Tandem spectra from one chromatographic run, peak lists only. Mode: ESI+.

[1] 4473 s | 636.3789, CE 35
190.913 (788), 207.043 (672), 234.988 (883), 251.006 (999), 263.068 (819), 279.007 (478), 322.992 (960), 367.068 (713), 600.251 (522), 600.988 (742)

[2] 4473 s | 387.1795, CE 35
118.908 (477), 127.047 (426), 144.965 (182), 232.987 (167), 255.160 (160), 263.080 (611), 265.095 (477), 281.151 (999), 355.235 (291), 369.245 (502)

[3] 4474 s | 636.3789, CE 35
190.923 (530), 220.053 (304), 234.904 (830), 251.060 (608), 301.122 (784), 322.903 (541), 324.002 (473), 368.129 (379), 505.020 (305), 601.509 (999)

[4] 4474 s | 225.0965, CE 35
104.983 (86), 165.070 (128), 169.162 (104), 183.055 (223), 183.993 (412), 189.175 (180), 196.972 (122), 207.032 (999), 208.233 (127), 209.063 (176)

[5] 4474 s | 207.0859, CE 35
89.002 (215), 110.880 (97), 128.914 (301), 133.032 (497), 145.092 (307), 146.866 (259), 151.011 (908), 176.001 (242), 178.991 (93), 189.007 (999)

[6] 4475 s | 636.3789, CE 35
190.994 (650), 207.003 (466), 219.032 (388), 234.998 (741), 251.088 (999), 263.082 (550), 278.895 (449), 323.026 (823), 366.933 (602), 600.862 (859)

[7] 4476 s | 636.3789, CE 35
190.940 (448), 234.811 (614), 251.016 (539), 252.181 (508), 264.082 (380), 301.201 (512), 322.914 (409), 323.959 (414), 366.981 (390), 601.869 (999)

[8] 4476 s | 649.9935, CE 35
271.036 (999), 272.106 (227), 343.378 (144), 491.312 (157), 535.712 (213), 568.997 (263), 592.739 (215), 617.363 (164), 631.036 (324), 631.796 (255)

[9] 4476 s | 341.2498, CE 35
120.947 (34), 135.095 (42), 173.079 (20), 231.171 (29), 247.135 (53), 299.271 (30), 305.289 (31), 323.222 (999)

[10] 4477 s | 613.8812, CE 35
352.156 (468), 441.522 (758), 470.298 (715), 481.397 (347), 520.170 (538), 521.479 (417), 554.545 (415), 569.413 (450), 595.439 (779), 596.444 (999)

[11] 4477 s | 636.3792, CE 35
191.094 (500), 234.886 (825), 250.988 (834), 252.120 (729), 322.930 (999), 324.038 (684), 366.758 (577), 367.881 (540), 601.347 (799), 601.982 (681)

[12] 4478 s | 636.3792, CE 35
221.128 (333), 235.126 (243), 236.994 (344), 252.177 (272), 253.190 (352), 265.082 (389), 325.192 (373), 367.091 (247), 411.026 (239), 602.902 (999)

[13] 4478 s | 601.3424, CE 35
285.283 (245), 371.195 (495), 395.243 (238), 448.075 (288), 471.104 (244), 498.265 (244), 502.166 (278), 508.429 (241), 509.571 (330), 583.128 (999)

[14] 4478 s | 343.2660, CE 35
307.296 (43), 325.206 (999)

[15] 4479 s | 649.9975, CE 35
229.206 (260), 271.012 (999), 272.049 (235), 395.412 (215), 433.283 (212), 463.474 (216), 475.559 (400), 517.215 (206), 561.267 (271), 631.764 (591)

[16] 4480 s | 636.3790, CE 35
190.978 (282), 234.888 (676), 235.944 (321), 252.145 (340), 253.090 (524), 265.019 (280), 325.017 (436), 366.866 (378), 369.023 (315), 602.867 (999)

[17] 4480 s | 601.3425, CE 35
312.362 (150), 320.385 (260), 421.448 (153), 454.828 (160), 509.338 (283), 513.313 (234), 541.368 (425), 557.169 (255), 565.270 (202), 583.171 (999)

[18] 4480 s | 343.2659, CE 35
307.198 (39), 325.213 (999)

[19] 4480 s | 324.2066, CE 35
212.118 (23), 268.128 (999)

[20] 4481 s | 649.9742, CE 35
206.922 (386), 271.000 (999), 383.142 (403), 476.112 (372), 517.355 (444), 557.565 (317), 603.438 (340), 613.088 (339), 631.442 (561), 632.208 (340)

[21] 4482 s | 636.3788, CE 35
208.968 (523), 234.880 (793), 237.036 (486), 252.166 (619), 253.000 (922), 322.888 (566), 324.948 (550), 369.119 (481), 602.407 (573), 603.137 (999)

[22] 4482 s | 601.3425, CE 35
191.204 (377), 211.150 (242), 221.027 (294), 384.957 (412), 395.291 (227), 397.200 (224), 501.523 (221), 511.538 (210), 571.283 (212), 583.302 (999)

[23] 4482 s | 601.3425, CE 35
489.151 (295), 500.424 (267), 512.305 (298), 518.270 (361), 521.640 (312), 538.272 (323), 583.162 (280), 584.330 (999), 585.123 (407), 590.898 (348)

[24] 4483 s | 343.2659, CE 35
307.263 (36), 325.214 (999)

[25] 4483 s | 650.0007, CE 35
271.125 (999), 425.420 (174), 435.412 (195), 475.213 (258), 549.297 (198), 552.516 (263), 576.234 (175), 591.237 (180), 631.271 (887), 633.008 (287)

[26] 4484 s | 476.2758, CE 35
261.061 (25), 271.034 (90), 272.124 (171), 304.312 (21), 335.234 (801), 415.111 (116), 440.923 (38), 458.194 (999), 459.137 (34)

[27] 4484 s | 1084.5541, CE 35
597.397 (31), 757.464 (86), 775.401 (313), 793.308 (265), 847.603 (47), 904.535 (75), 922.350 (999), 937.404 (67), 955.351 (225), 1009.486 (65)

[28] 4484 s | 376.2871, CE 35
233.972 (379), 278.192 (509), 308.833 (439), 312.886 (267), 320.244 (287), 330.164 (305), 332.334 (279), 341.128 (777), 358.346 (999), 359.124 (562)

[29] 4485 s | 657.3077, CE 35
395.273 (441), 449.457 (345), 493.283 (430), 537.404 (417), 583.151 (761), 594.305 (368), 621.491 (533), 625.427 (487), 638.649 (370), 639.618 (999)

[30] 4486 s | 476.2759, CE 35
243.202 (33), 261.271 (70), 271.177 (42), 272.221 (109), 304.315 (31), 335.342 (759), 415.226 (67), 458.268 (999)

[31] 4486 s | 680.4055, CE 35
207.067 (999), 218.988 (911), 235.053 (501), 251.079 (463), 262.992 (515), 323.080 (521), 338.916 (381), 366.976 (807), 644.793 (920), 662.368 (539)

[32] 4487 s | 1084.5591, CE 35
597.438 (30), 757.348 (66), 775.422 (329), 793.267 (224), 847.370 (70), 904.056 (59), 922.397 (999), 937.351 (54), 955.386 (192), 1066.429 (24)

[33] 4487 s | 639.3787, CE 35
209.123 (196), 235.074 (194), 253.128 (468), 299.197 (209), 453.291 (212), 589.488 (199), 603.577 (556), 604.231 (194), 607.301 (999), 621.437 (275)

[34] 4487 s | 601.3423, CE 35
287.914 (488), 364.060 (455), 380.953 (423), 410.387 (392), 413.470 (510), 466.844 (321), 468.311 (346), 525.230 (545), 584.261 (999), 585.256 (448)

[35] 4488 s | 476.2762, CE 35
243.281 (21), 261.279 (60), 270.975 (42), 272.065 (65), 335.332 (827), 415.193 (126), 458.153 (999)

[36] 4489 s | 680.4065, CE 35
251.121 (740), 263.126 (999), 294.961 (660), 307.028 (799), 323.252 (584), 350.855 (763), 367.048 (868), 573.054 (678), 661.566 (707), 662.372 (908)

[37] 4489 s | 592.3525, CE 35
191.009 (404), 206.962 (366), 234.962 (648), 251.114 (628), 263.035 (452), 278.968 (494), 322.968 (798), 367.007 (456), 556.238 (415), 557.049 (999)

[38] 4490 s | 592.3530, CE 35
190.937 (370), 207.076 (310), 218.945 (290), 235.063 (490), 251.119 (790), 263.104 (313), 295.039 (296), 323.002 (694), 367.034 (389), 557.014 (999)

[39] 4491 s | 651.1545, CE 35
271.042 (999), 433.123 (45), 475.183 (45), 519.056 (636), 565.139 (60)

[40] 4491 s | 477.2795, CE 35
262.217 (46), 273.052 (32), 335.308 (75), 336.320 (554), 415.175 (33), 416.305 (51), 459.117 (999)

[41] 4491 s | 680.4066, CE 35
235.044 (999), 251.006 (739), 263.096 (911), 272.206 (356), 278.888 (613), 323.186 (600), 350.775 (415), 367.085 (796), 410.958 (383), 644.401 (787)

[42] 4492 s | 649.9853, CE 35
271.173 (999), 475.179 (794), 482.120 (270), 563.121 (228), 589.361 (322), 591.511 (210), 614.267 (211), 616.758 (201), 631.271 (851), 632.365 (239)

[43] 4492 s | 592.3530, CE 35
190.971 (329), 206.978 (360), 218.997 (362), 235.038 (483), 251.029 (546), 262.991 (318), 278.879 (320), 323.071 (618), 366.991 (412), 556.767 (999)

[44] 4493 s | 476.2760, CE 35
262.182 (60), 335.268 (118), 336.311 (866), 416.225 (59), 459.217 (999)

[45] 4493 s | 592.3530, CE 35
190.855 (210), 218.900 (201), 234.968 (353), 251.026 (200), 252.061 (277), 279.038 (250), 322.984 (440), 323.929 (392), 557.253 (319), 558.085 (999)

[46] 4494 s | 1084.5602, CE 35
597.411 (38), 677.318 (72), 757.371 (98), 774.910 (64), 775.512 (470), 793.341 (211), 904.312 (73), 922.293 (999), 937.539 (87), 955.289 (238)

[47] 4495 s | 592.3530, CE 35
190.923 (361), 236.016 (226), 251.051 (248), 252.057 (368), 264.083 (222), 322.870 (560), 323.982 (510), 367.009 (231), 367.986 (236), 557.969 (999)

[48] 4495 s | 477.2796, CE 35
262.216 (27), 336.270 (608), 416.205 (58), 459.159 (999)

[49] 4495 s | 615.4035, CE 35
221.221 (117), 389.340 (64), 505.277 (117), 509.382 (110), 523.430 (999), 541.456 (88), 557.281 (98), 579.328 (150), 583.107 (69), 597.346 (867)

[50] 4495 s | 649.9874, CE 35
271.129 (999), 322.848 (211), 385.280 (207), 443.398 (242), 475.182 (242), 517.411 (143), 561.278 (150), 631.496 (177), 632.390 (314), 641.127 (146)

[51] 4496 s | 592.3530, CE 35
191.074 (356), 221.057 (213), 234.934 (220), 236.051 (217), 309.122 (225), 322.804 (328), 324.008 (237), 325.094 (351), 366.971 (439), 558.775 (999)

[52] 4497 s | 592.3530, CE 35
190.968 (280), 207.056 (186), 234.895 (270), 235.936 (194), 251.038 (258), 252.085 (252), 278.968 (208), 323.116 (334), 324.119 (368), 557.933 (999)

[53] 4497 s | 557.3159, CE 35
269.185 (470), 355.222 (371), 367.432 (836), 375.267 (450), 391.081 (383), 425.213 (475), 497.332 (533), 529.411 (999), 539.048 (956), 540.234 (491)

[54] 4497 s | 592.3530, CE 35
190.939 (154), 234.870 (194), 252.064 (143), 253.089 (205), 265.082 (150), 278.962 (135), 322.958 (212), 324.903 (257), 352.795 (138), 558.842 (999)

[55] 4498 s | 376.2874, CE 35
205.105 (93), 285.179 (134), 326.781 (132), 330.376 (125), 332.282 (138), 340.220 (247), 349.226 (95), 357.358 (104), 358.207 (999), 359.213 (314)

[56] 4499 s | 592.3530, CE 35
209.048 (241), 234.941 (385), 236.960 (249), 253.077 (263), 265.014 (264), 323.005 (369), 323.976 (226), 325.048 (291), 369.070 (284), 559.027 (999)

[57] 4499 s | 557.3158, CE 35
197.005 (247), 251.125 (382), 297.228 (237), 388.450 (240), 397.130 (241), 483.331 (333), 497.320 (440), 529.362 (310), 538.179 (250), 539.404 (999)

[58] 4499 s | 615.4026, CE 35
221.184 (116), 299.270 (49), 363.362 (61), 411.234 (62), 429.259 (61), 505.426 (87), 509.378 (110), 523.451 (999), 579.466 (111), 597.523 (691)

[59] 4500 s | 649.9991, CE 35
271.154 (999), 272.225 (206), 401.279 (271), 545.319 (247), 574.754 (371), 595.312 (227), 613.532 (365), 631.230 (358), 632.171 (383), 635.245 (203)

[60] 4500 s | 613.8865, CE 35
339.100 (354), 407.205 (574), 465.159 (650), 479.490 (577), 483.191 (349), 521.342 (366), 553.242 (366), 595.477 (999), 596.378 (604), 605.069 (373)

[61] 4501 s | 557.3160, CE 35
382.699 (319), 391.353 (347), 413.419 (393), 475.845 (283), 499.317 (365), 511.176 (288), 522.553 (298), 529.248 (496), 538.510 (409), 539.354 (999)

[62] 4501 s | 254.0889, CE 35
129.015 (126), 151.023 (999), 152.056 (575), 176.005 (177), 210.119 (111), 217.967 (100), 226.116 (142), 236.085 (222), 238.108 (125), 239.128 (133)

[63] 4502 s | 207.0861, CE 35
88.933 (173), 111.071 (95), 128.907 (321), 133.029 (517), 145.089 (306), 146.948 (223), 150.967 (925), 176.032 (189), 177.109 (90), 189.018 (999)

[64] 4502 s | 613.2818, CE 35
339.084 (402), 497.404 (799), 499.713 (555), 525.450 (462), 541.173 (478), 552.569 (551), 553.478 (521), 581.264 (693), 592.096 (999), 594.899 (739)

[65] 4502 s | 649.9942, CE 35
270.992 (999), 313.077 (421), 353.187 (510), 467.058 (494), 590.285 (502), 599.460 (390), 604.074 (592), 618.566 (413), 631.503 (659), 632.405 (691)

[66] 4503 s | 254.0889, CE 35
130.092 (115), 150.971 (999), 152.014 (554), 175.998 (128), 205.925 (92), 208.221 (100), 210.046 (110), 226.127 (178), 236.226 (254), 239.218 (198)

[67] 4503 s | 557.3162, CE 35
255.072 (573), 367.994 (885), 463.345 (561), 471.344 (558), 476.882 (894), 494.711 (577), 522.581 (623), 523.327 (711), 529.430 (485), 541.143 (999)

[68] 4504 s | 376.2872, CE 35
243.233 (105), 247.034 (154), 309.209 (153), 317.210 (167), 319.040 (318), 341.103 (238), 348.202 (129), 358.153 (999), 359.178 (405), 362.017 (133)

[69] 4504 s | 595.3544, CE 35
191.135 (255), 236.108 (276), 265.113 (255), 301.189 (984), 325.164 (305), 368.082 (250), 463.121 (675), 558.982 (355), 559.818 (999), 577.181 (415)

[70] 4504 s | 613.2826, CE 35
312.334 (397), 344.854 (402), 366.139 (345), 427.478 (368), 483.237 (306), 532.417 (413), 553.325 (410), 554.942 (559), 556.868 (362), 595.324 (999)

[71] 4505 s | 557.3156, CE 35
267.845 (419), 323.995 (295), 346.877 (275), 484.375 (307), 498.514 (269), 516.786 (405), 522.982 (591), 525.973 (478), 540.438 (999), 541.313 (308)

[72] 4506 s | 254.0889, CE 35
150.943 (999), 152.040 (365), 176.129 (79), 208.202 (74), 210.069 (112), 225.208 (75), 226.241 (87), 236.079 (227), 237.912 (132), 239.170 (111)

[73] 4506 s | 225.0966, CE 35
100.030 (390), 104.978 (88), 169.043 (99), 179.004 (140), 182.940 (132), 183.973 (270), 189.014 (345), 207.061 (999), 208.117 (136), 209.073 (106)

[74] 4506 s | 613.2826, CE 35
297.019 (298), 323.398 (179), 405.322 (315), 465.227 (203), 481.274 (220), 490.893 (191), 551.276 (295), 577.157 (317), 581.135 (480), 595.094 (999)

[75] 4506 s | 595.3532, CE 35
253.086 (285), 266.075 (217), 301.165 (988), 325.155 (303), 367.990 (207), 415.654 (167), 463.103 (411), 559.190 (322), 559.812 (999), 577.242 (239)

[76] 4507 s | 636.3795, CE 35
190.925 (476), 219.092 (510), 235.016 (718), 251.078 (851), 262.956 (561), 278.994 (591), 322.902 (999), 367.137 (706), 600.327 (500), 601.066 (534)

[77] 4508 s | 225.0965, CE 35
99.985 (465), 104.878 (135), 165.036 (118), 179.120 (169), 183.022 (141), 184.019 (483), 189.009 (270), 207.079 (999), 208.058 (159), 209.100 (164)

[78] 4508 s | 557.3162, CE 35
308.799 (286), 361.092 (218), 492.339 (190), 496.750 (486), 497.735 (335), 522.944 (228), 539.575 (403), 540.426 (999), 541.509 (364), 548.791 (355)

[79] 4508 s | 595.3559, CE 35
190.907 (336), 235.918 (260), 253.064 (274), 301.094 (962), 322.848 (301), 324.037 (311), 325.107 (248), 463.255 (329), 559.312 (640), 560.027 (999)

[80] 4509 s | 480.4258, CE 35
184.038 (230), 249.174 (24), 305.293 (30), 337.180 (46), 393.401 (39), 421.758 (27), 444.261 (26), 448.358 (25), 462.397 (999), 463.482 (54)

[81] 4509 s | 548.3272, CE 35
191.056 (140), 206.988 (252), 235.013 (188), 251.087 (348), 263.037 (139), 279.110 (147), 294.932 (191), 322.948 (400), 512.090 (181), 512.966 (999)

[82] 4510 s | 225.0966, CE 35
100.033 (479), 146.996 (141), 179.054 (145), 182.958 (248), 183.923 (345), 189.025 (273), 197.105 (176), 207.109 (999), 208.266 (194), 209.087 (155)

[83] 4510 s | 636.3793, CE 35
190.846 (367), 219.182 (307), 235.045 (539), 250.921 (999), 262.925 (500), 278.926 (911), 295.075 (294), 323.173 (592), 366.875 (639), 601.201 (410)

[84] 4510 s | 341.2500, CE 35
120.934 (22), 135.026 (35), 175.063 (29), 245.225 (22), 247.192 (46), 305.259 (24), 323.316 (999)

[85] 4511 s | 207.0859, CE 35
88.964 (255), 111.040 (89), 128.943 (330), 132.920 (604), 145.051 (329), 146.928 (266), 151.056 (999), 175.984 (215), 177.142 (81), 189.044 (986)

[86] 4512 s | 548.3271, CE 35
191.061 (205), 206.974 (281), 234.954 (305), 251.135 (474), 262.977 (190), 278.974 (174), 294.960 (257), 322.889 (465), 512.286 (356), 513.004 (999)

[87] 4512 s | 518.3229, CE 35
184.004 (999), 500.361 (636)

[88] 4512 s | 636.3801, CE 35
207.103 (639), 218.905 (562), 234.954 (612), 251.143 (899), 263.008 (999), 295.102 (334), 323.061 (746), 367.055 (826), 600.413 (759), 618.368 (635)

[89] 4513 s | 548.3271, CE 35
207.076 (205), 234.901 (271), 250.984 (349), 278.977 (170), 294.989 (196), 301.089 (199), 323.117 (415), 512.236 (195), 512.964 (999), 513.895 (765)

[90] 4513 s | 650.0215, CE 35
271.110 (999), 402.314 (274), 436.392 (159), 470.178 (168), 518.077 (200), 594.830 (232), 603.618 (176), 613.189 (175), 631.238 (387), 632.481 (336)

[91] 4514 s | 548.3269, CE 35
191.058 (178), 207.058 (287), 219.034 (196), 234.949 (302), 250.958 (518), 278.986 (215), 295.083 (175), 323.125 (381), 512.273 (247), 513.016 (999)

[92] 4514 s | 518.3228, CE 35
184.117 (999), 500.450 (604)

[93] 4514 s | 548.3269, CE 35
207.019 (223), 234.867 (223), 251.027 (323), 263.044 (157), 278.987 (161), 294.927 (171), 322.919 (349), 350.806 (139), 512.916 (999), 514.047 (357)

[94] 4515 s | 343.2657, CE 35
307.311 (30), 325.225 (999)

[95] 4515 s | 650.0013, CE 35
271.079 (999), 467.277 (212), 475.299 (246), 508.499 (180), 515.724 (243), 561.306 (270), 575.159 (241), 576.470 (309), 631.483 (848), 632.589 (259)

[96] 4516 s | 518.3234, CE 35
184.064 (999), 500.368 (594)

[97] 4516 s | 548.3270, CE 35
190.940 (112), 207.037 (197), 234.962 (171), 251.040 (334), 278.891 (125), 294.958 (154), 322.931 (374), 512.205 (224), 512.983 (999), 513.958 (182)

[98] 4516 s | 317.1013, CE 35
230.982 (84), 232.050 (78), 233.057 (999)

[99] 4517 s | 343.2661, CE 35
307.197 (47), 325.220 (999)

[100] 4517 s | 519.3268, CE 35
184.056 (999), 185.012 (239), 271.037 (997), 433.121 (191), 475.185 (48), 501.453 (865)

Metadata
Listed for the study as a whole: Petroselinum crispum, blank sample
MS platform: LTQ-FT (Thermo Fisher Scientific)
Sample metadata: tissue: shoot; organism: Petroselinum crispum; treatment: greenhouse grown; cultivar: Paramount
Study: LC-MS analysis of parsley
Repository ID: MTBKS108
